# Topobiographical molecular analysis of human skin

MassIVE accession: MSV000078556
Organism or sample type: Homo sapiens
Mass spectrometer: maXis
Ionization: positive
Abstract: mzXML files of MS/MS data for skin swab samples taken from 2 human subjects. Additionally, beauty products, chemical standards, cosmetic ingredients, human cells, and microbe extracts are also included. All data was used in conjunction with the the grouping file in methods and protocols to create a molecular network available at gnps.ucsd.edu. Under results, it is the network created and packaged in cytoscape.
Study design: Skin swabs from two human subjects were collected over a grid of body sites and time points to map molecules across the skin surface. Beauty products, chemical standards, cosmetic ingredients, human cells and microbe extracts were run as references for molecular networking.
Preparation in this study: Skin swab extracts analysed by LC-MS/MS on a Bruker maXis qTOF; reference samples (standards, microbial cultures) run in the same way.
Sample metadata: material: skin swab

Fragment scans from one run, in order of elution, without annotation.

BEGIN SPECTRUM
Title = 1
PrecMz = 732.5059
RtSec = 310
# mz	Intensity
264.266	4
282.280	10
300.284	4
316.317	11
317.324	3
318.298	100
319.302	44
320.305	6
437.194	6
732.501	3
END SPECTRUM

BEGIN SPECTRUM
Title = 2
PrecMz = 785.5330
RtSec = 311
# mz	Intensity
268.262	89
269.264	19
270.268	4
371.325	100
372.327	22
373.332	4
END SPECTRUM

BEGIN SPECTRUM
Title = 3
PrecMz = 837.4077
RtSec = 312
# mz	Intensity
119.083	9
165.088	5
180.082	4
219.209	5
311.189	5
401.216	6
416.214	6
418.240	5
419.251	6
420.253	7
423.197	100
424.202	28
425.206	5
432.228	5
437.192	29
438.196	7
541.259	5
811.341	5
END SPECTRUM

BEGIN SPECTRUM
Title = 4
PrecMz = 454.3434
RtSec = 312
# mz	Intensity
95.056	9
108.055	10
110.071	9
119.058	9
122.084	10
141.109	9
155.082	9
157.112	9
158.065	10
173.104	12
177.111	10
187.115	10
225.130	9
228.141	11
313.261	10
431.757	9
439.313	15
454.340	100
END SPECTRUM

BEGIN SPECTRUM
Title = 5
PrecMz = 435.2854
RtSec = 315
# mz	Intensity
121.038	15
130.082	6
137.097	5
139.047	6
181.054	5
206.091	6
223.147	6
293.186	6
310.158	5
326.158	6
376.691	6
400.406	6
417.275	22
418.684	8
433.084	5
433.157	17
433.216	9
435.284	100
END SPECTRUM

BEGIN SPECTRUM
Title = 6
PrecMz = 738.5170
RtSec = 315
# mz	Intensity
278.284	5
290.283	4
306.277	3
308.293	28
309.296	6
326.303	11
327.305	3
344.314	100
345.317	31
346.319	6
END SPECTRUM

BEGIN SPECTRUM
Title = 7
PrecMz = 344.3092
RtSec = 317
# mz	Intensity
105.029	7
107.072	5
113.097	5
121.102	6
123.066	4
163.074	25
225.217	6
242.251	6
278.281	24
279.278	6
283.179	5
308.292	100
309.291	21
310.305	6
323.070	5
326.307	14
327.309	4
344.314	6
END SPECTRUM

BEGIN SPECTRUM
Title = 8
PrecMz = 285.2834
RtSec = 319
# mz	Intensity
97.064	38
103.076	44
109.099	84
117.002	44
121.101	64
139.110	100
149.133	52
155.107	46
161.094	39
163.081	43
177.103	38
179.189	41
247.239	64
266.217	39
267.272	38
270.133	41
283.189	97
283.288	80
END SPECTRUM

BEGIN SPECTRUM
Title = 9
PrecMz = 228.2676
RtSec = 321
# mz	Intensity
95.087	8
97.992	8
105.032	42
111.119	8
123.041	8
141.125	9
149.128	8
151.037	75
151.109	9
152.044	9
181.949	11
186.959	9
196.987	10
197.042	7
198.057	7
209.153	9
215.107	11
228.267	100
END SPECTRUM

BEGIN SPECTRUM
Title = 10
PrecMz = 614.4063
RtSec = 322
# mz	Intensity
105.033	7
121.100	7
143.123	7
144.091	8
151.114	9
180.993	8
241.076	7
245.068	7
261.128	7
282.278	91
283.284	19
290.840	8
300.288	100
301.286	16
337.102	25
405.222	7
428.051	7
562.015	7
END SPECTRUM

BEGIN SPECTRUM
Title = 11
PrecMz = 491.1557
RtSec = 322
# mz	Intensity
105.032	20
149.058	16
160.990	4
249.041	6
267.050	6
285.062	4
334.094	100
335.095	14
336.091	4
345.055	5
371.078	12
372.079	5
389.093	5
390.085	4
397.111	4
475.106	16
476.108	12
488.320	4
END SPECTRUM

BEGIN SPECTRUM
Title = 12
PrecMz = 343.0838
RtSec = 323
# mz	Intensity
105.032	44
149.059	69
150.059	6
150.981	11
163.073	37
171.002	6
195.010	7
196.014	7
212.985	10
220.986	5
265.013	12
267.013	25
269.010	6
283.023	22
285.024	14
286.024	6
341.087	6
343.081	100
END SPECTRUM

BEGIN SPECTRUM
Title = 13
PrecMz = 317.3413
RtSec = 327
# mz	Intensity
105.033	45
106.036	24
106.086	9
149.059	100
150.061	21
151.146	11
161.094	9
173.115	9
177.090	10
179.000	9
179.173	8
197.045	10
225.180	12
251.232	9
257.271	9
263.201	9
281.213	11
288.150	8
END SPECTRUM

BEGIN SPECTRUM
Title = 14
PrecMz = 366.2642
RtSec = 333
# mz	Intensity
106.068	7
120.100	9
126.135	7
127.115	8
130.048	7
137.127	8
159.117	8
188.150	7
196.097	8
294.223	7
298.715	9
332.272	8
341.126	16
348.252	29
349.255	16
359.142	12
364.319	8
366.262	100
END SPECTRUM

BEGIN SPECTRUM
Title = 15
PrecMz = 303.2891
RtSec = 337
# mz	Intensity
88.981	28
92.057	26
113.059	42
139.108	25
145.107	25
149.129	24
167.117	24
183.166	23
202.084	35
212.240	26
213.242	23
225.216	23
240.228	23
249.147	23
256.942	30
265.111	24
285.275	100
286.279	36
END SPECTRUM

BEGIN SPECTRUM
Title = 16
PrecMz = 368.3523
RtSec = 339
# mz	Intensity
112.083	4
135.116	3
147.119	4
199.065	3
206.200	3
209.234	4
227.085	3
242.947	3
261.227	3
282.274	7
286.285	3
303.194	4
306.214	3
336.231	3
351.240	5
366.138	6
366.233	4
368.350	100
END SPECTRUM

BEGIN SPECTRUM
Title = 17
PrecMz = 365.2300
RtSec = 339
# mz	Intensity
106.048	26
119.089	25
209.115	24
219.173	21
263.243	20
276.168	21
278.032	24
280.189	19
326.018	24
327.200	23
330.249	20
343.875	26
345.246	23
347.252	20
349.223	20
363.152	100
363.211	31
365.234	85
END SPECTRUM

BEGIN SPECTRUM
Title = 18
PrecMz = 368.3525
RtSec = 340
# mz	Intensity
95.091	5
103.095	4
120.104	5
135.115	5
157.119	5
161.096	6
169.074	5
170.995	5
203.182	5
267.164	6
277.211	12
328.146	6
343.164	5
348.655	5
351.254	9
352.243	5
366.135	21
368.350	100
END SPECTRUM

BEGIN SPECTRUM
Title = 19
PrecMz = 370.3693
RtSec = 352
# mz	Intensity
105.033	5
105.071	6
113.974	5
134.106	5
144.100	15
179.149	5
184.055	6
191.068	5
207.172	5
251.033	5
270.181	5
301.104	6
331.211	5
333.237	9
345.121	5
368.325	5
368.352	7
370.366	100
END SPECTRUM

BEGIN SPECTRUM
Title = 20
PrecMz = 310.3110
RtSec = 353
# mz	Intensity
125.063	7
151.097	8
154.027	8
154.093	7
179.067	7
180.076	9
193.151	7
221.188	8
239.238	12
257.188	7
267.177	8
268.263	8
271.262	8
275.200	13
280.301	21
292.290	12
293.206	9
310.310	100
END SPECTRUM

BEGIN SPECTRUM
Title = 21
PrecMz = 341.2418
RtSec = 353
# mz	Intensity
105.030	16
106.048	19
138.091	32
141.092	15
156.101	15
163.073	38
201.115	20
207.209	13
254.117	18
257.258	13
259.027	14
266.251	16
267.177	18
276.254	15
281.240	24
296.291	59
326.018	13
341.238	100
END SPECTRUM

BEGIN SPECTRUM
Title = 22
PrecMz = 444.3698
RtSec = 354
# mz	Intensity
117.090	8
126.070	7
132.089	7
135.044	9
144.095	11
169.992	8
177.161	8
213.016	8
257.251	7
267.186	9
270.247	7
275.168	7
309.171	8
329.253	10
355.159	8
409.260	7
427.323	10
444.367	100
END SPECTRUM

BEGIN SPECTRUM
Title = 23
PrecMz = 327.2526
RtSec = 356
# mz	Intensity
115.051	6
117.053	11
123.116	12
135.116	6
136.118	6
187.175	8
191.178	9
192.180	6
209.200	7
219.206	6
267.267	7
285.114	7
285.278	100
286.281	19
303.287	30
310.308	14
311.310	9
327.249	9
END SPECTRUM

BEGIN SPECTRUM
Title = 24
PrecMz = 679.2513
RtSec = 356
# mz	Intensity
125.099	8
150.065	8
289.167	9
337.104	100
338.106	35
357.186	8
358.144	13
365.134	69
366.137	25
388.226	9
409.005	9
409.190	9
448.225	8
461.343	8
479.249	8
500.266	8
551.670	9
564.294	8
END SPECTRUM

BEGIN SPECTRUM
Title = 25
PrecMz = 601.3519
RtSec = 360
# mz	Intensity
135.042	7
157.119	16
158.129	6
173.099	7
291.191	50
292.194	9
293.198	12
319.165	7
327.700	7
333.144	100
334.149	30
335.222	11
337.105	10
351.157	8
565.409	9
582.426	7
599.399	10
599.456	8
END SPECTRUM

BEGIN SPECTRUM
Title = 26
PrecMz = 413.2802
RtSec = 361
# mz	Intensity
121.041	8
124.078	6
139.047	11
141.054	6
146.118	5
156.032	5
177.093	5
190.978	6
198.032	5
217.159	6
247.161	6
292.116	5
373.224	6
394.145	5
395.265	9
396.271	8
411.270	5
413.278	100
END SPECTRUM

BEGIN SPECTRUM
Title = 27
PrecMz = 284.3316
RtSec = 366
# mz	Intensity
111.079	2
115.074	2
117.090	2
125.110	2
135.056	2
135.086	2
153.127	2
163.148	2
187.169	2
201.184	2
215.202	2
237.218	4
248.244	2
263.091	2
265.210	3
265.250	2
267.154	2
284.329	100
END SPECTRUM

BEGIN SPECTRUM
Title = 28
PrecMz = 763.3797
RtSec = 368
# mz	Intensity
146.984	7
179.000	4
211.926	4
277.071	4
309.164	4
321.140	8
365.132	23
366.143	13
418.089	4
418.305	5
421.231	100
421.964	4
422.235	19
423.234	12
426.255	4
435.085	6
435.247	4
594.624	4
END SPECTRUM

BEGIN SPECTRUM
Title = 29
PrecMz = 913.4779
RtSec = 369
# mz	Intensity
101.059	17
123.077	10
182.072	9
201.114	13
214.018	11
273.170	14
365.131	12
401.215	11
441.199	13
465.233	11
495.256	10
642.313	17
771.862	10
875.489	10
909.520	10
909.574	10
910.512	11
913.475	100
END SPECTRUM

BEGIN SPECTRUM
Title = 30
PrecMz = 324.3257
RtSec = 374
# mz	Intensity
97.099	5
103.073	4
109.100	4
116.961	4
124.950	4
135.114	4
143.103	4
147.121	4
153.127	4
173.154	4
177.124	4
183.211	4
209.182	4
215.206	5
285.277	26
286.281	7
303.286	7
324.324	100
END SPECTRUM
